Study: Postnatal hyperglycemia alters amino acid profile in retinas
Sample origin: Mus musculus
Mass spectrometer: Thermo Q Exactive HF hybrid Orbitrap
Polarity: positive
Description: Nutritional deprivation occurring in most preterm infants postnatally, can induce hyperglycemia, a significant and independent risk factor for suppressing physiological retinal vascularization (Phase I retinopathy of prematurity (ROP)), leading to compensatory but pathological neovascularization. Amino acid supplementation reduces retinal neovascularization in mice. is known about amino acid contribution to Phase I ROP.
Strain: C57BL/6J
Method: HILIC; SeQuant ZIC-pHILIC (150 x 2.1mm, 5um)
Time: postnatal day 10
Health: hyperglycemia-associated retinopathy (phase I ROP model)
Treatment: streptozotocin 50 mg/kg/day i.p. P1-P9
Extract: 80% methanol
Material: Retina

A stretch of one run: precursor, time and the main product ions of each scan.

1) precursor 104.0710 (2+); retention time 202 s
#m/z Int.
57.0343 0.33
58.0657 0.25
60.0814 0.31
68.7475 0.20
74.6307 0.25
78.2678 0.29
85.7001 0.21
86.0605 1.00
87.0446 0.31

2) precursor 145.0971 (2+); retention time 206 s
#m/z Int.
58.0295 0.05
62.9299 0.20
66.0719 0.04
70.0660 0.17
88.0764 1.00
94.0712 0.04
115.4068 0.04
121.9666 0.33
123.2233 0.04
145.0973 0.05

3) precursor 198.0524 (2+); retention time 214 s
#m/z Int.
98.9847 0.05
181.0261 1.00
215.9631 0.09

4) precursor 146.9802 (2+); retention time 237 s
#m/z Int.
52.2627 0.04
64.9279 0.59
78.2682 0.04
123.9646 1.00
146.9799 0.11

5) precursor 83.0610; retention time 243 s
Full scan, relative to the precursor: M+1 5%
#m/z Int.
55.0550 0.20
76.9737 0.17
83.0611 1.00

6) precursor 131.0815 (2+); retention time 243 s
#m/z Int.
70.0659 0.25
88.0763 1.00
131.0816 0.09

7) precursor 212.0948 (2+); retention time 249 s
#m/z Int.
58.0659 0.06
59.0499 0.01
72.0815 0.05
88.0763 0.01
90.0920 0.04
123.0114 0.03
168.0695 0.01
212.0952 1.00
219.3959 0.01

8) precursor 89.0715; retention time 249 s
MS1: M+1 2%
#m/z Int.
72.0451 1.00
89.0715 0.09

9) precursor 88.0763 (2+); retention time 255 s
#m/z Int.
70.0659 0.38
88.0764 1.00
91.7494 0.02

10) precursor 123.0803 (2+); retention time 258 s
#m/z Int.
78.0345 0.14
80.0502 1.00
96.0450 0.20
106.0292 0.05

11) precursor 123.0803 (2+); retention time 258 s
#m/z Int.
78.0346 0.13
80.0502 1.00
96.0450 0.20
106.0292 0.05

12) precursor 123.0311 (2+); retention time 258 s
#m/z Int.
78.0346 0.13
80.0502 1.00
96.0450 0.20
106.0292 0.05

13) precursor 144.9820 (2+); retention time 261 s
#m/z Int.
62.9298 0.60
121.9665 1.00
144.9824 0.11

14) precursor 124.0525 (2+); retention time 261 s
#m/z Int.
79.0379 0.09
80.0502 0.26
81.0535 1.00
96.0452 0.05
97.0483 0.22
107.0327 0.06

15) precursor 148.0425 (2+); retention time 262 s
#m/z Int.
56.5490 0.15
58.9958 1.00
66.2439 0.15
74.7794 0.14
76.0219 0.23
76.3409 0.13
85.0114 0.39
86.9904 0.35
100.5296 0.17
102.0377 0.37
102.5477 0.14
105.0010 0.20
131.0161 0.41
148.0415 0.28

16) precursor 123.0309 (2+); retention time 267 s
#m/z Int.
78.0345 0.13
80.0501 1.00
96.0449 0.18
106.0292 0.04

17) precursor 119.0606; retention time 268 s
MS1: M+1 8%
#m/z Int.
78.0345 0.14
79.0423 0.98
96.0449 0.20
111.0321 0.28
119.0606 1.00

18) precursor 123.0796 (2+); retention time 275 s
#m/z Int.
78.0346 0.13
80.0501 1.00
96.0449 0.18
106.0292 0.04

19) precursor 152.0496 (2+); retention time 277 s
#m/z Int.
53.5763 0.05
56.9617 0.05
61.0025 1.00
79.0257 0.24
86.0602 0.06
87.0180 0.69
90.0007 0.37
105.0415 0.53
108.0108 0.23
133.8400 0.06
134.0263 0.58
152.0497 0.53

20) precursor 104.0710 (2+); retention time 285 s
#m/z Int.
51.2922 0.19
56.5490 0.22
57.0341 0.21
60.0816 0.34
62.0608 1.00
86.0606 0.86
104.0708 0.41

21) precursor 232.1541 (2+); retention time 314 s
#m/z Int.
60.0816 0.13
85.0291 1.00
173.0808 0.23
214.8680 0.08
232.1545 0.69

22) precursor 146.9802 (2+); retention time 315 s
#m/z Int.
55.1630 0.06
64.9280 0.65
66.4942 0.06
68.4109 0.05
105.9538 0.06
115.4049 0.06
123.9646 1.00
133.8401 0.05
146.9805 0.09
149.2358 0.05

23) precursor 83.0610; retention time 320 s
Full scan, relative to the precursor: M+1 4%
#m/z Int.
54.9099 0.33
62.0647 0.38
66.9387 0.33
83.0612 1.00

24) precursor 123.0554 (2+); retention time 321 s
#m/z Int.
50.0060 0.02
52.1553 0.02
53.0392 0.02
54.7132 0.02
61.0879 0.02
70.3526 0.02
78.0343 0.03
80.0501 0.33
90.7037 0.02
96.0450 0.07
98.2992 0.02
102.0899 0.02
106.0297 0.02
123.0555 1.00

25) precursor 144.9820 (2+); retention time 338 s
#m/z Int.
62.9298 0.57
103.9559 0.05
121.9664 1.00
144.9817 0.11

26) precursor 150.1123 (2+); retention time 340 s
#m/z Int.
57.1633 0.02
69.2934 0.02
70.0658 0.22
84.0812 0.02
88.0764 0.15
88.3576 0.02
93.6940 0.02
106.0870 0.03
111.6929 0.02
114.0916 0.06
132.1021 0.33
150.1126 1.00

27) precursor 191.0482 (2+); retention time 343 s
#m/z Int.
58.9958 0.07
76.0222 0.07
76.0400 0.11
88.0221 1.00
174.0221 0.10
191.0484 0.19

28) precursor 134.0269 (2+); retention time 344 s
#m/z Int.
58.9958 0.12
86.9905 0.04
88.0222 1.00
134.0271 0.19

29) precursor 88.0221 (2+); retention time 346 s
#m/z Int.
51.1203 0.02
58.9957 0.47
61.0114 0.18
62.4104 0.02
62.6582 0.02
70.0657 0.05
75.9569 0.02
88.0221 1.00

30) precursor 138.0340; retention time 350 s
#m/z Int.
61.0025 0.11
62.0148 0.04
91.0258 1.00
138.0344 0.20

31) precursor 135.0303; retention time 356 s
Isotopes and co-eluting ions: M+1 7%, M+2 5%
#m/z Int.
58.9957 0.10
59.9992 0.08
69.9849 0.05
86.9905 0.05
88.0221 0.53
89.0209 0.17
89.0260 1.00
135.0307 0.30

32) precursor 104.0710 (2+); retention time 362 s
#m/z Int.
57.0009 0.19
57.0344 0.24
59.1427 0.18
60.3313 0.19
61.9023 0.21
64.3019 0.19
78.2397 0.17
78.5024 0.19
83.7347 0.18
86.0607 1.00
104.0711 0.46
115.1472 0.19

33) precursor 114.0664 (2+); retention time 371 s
#m/z Int.
61.3067 0.02
68.0503 0.02
77.5430 0.02
79.0548 0.04
79.4018 0.02
86.0720 0.14
114.0665 1.00

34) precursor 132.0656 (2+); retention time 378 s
#m/z Int.
51.2754 0.14
64.2082 0.15
64.3057 0.14
90.0556 1.00
148.0755 0.13

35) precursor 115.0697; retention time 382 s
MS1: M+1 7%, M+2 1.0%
#m/z Int.
86.0718 0.03
87.0691 0.06
87.0750 0.13
115.0704 1.00

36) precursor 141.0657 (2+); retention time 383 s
#m/z Int.
95.0610 1.00
141.0658 0.20

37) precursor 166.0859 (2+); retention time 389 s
#m/z Int.
103.0547 0.17
120.0810 1.00
124.0507 0.09
149.0459 0.17

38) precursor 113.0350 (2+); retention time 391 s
#m/z Int.
70.0295 0.50
95.0246 0.04
96.0086 0.31
113.0350 1.00

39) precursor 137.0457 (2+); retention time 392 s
#m/z Int.
55.0299 0.02
67.0301 0.01
71.0895 0.01
78.0023 0.01
82.0406 0.04
92.0254 0.01
94.0405 0.05
110.0355 0.12
119.0355 0.10
133.8451 0.01
137.0459 1.00

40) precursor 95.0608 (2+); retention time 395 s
#m/z Int.
54.0346 0.23
68.0502 0.49
69.8963 0.03
88.3524 0.04
95.0610 1.00
